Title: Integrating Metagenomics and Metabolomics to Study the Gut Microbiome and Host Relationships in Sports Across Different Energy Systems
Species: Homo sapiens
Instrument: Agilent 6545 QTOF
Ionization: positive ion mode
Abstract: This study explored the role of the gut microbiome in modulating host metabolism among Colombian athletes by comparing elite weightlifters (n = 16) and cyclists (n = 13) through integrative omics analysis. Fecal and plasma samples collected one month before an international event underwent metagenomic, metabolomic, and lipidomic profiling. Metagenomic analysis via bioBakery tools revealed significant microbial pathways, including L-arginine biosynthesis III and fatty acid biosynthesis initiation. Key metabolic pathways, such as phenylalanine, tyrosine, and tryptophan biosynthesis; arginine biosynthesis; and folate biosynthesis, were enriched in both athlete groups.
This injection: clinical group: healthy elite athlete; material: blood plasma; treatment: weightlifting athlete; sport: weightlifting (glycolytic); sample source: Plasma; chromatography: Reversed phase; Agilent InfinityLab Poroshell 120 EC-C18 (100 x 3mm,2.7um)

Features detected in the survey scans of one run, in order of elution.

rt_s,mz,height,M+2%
908,299.259,3.2e3,-
908,561.487,3.0e3,-
908,317.270,2.4e3,-
908,755.608,2.4e3,-
908,563.426,2.3e3,-
908,794.512,2.3e3,-
908,852.555,2.2e3,-
908,133.101,2.1e3,-
908,523.436,2.1e3,-
908,281.266,2.0e3,-
908,848.590,2.0e3,-
908,541.451,1.7e3,-
908,844.617,1.6e3,-
908,451.376,1.6e3,-
909,856.585,8.4e3,-
909,774.566,6.8e3,-
909,754.574,6.5e3,-
909,704.525,5.3e3,-
909,337.201,3.9e3,-
909,802.536,3.8e3,-
909,775.603,3.3e3,-
909,836.665,3.1e3,-
909,147.081,2.7e3,-
909,779.602,2.5e3,-
909,770.511,2.5e3,-
909,121.028,2.4e3,-
909,468.386,2.0e3,-
909,614.536,1.8e3,-
910,537.414,6.8e3,-
910,347.279,3.9e3,-
910,433.368,2.4e3,-
910,799.634,2.2e3,-
910,816.639,2.1e3,-
910,800.544,1.8e3,-
910,920.455,1.7e3,-
910,678.507,1.7e3,-
911,930.492,3.2e3,-
911,823.534,3.1e3,-
911,716.520,1.8e3,-
911,121.072,1.6e3,-
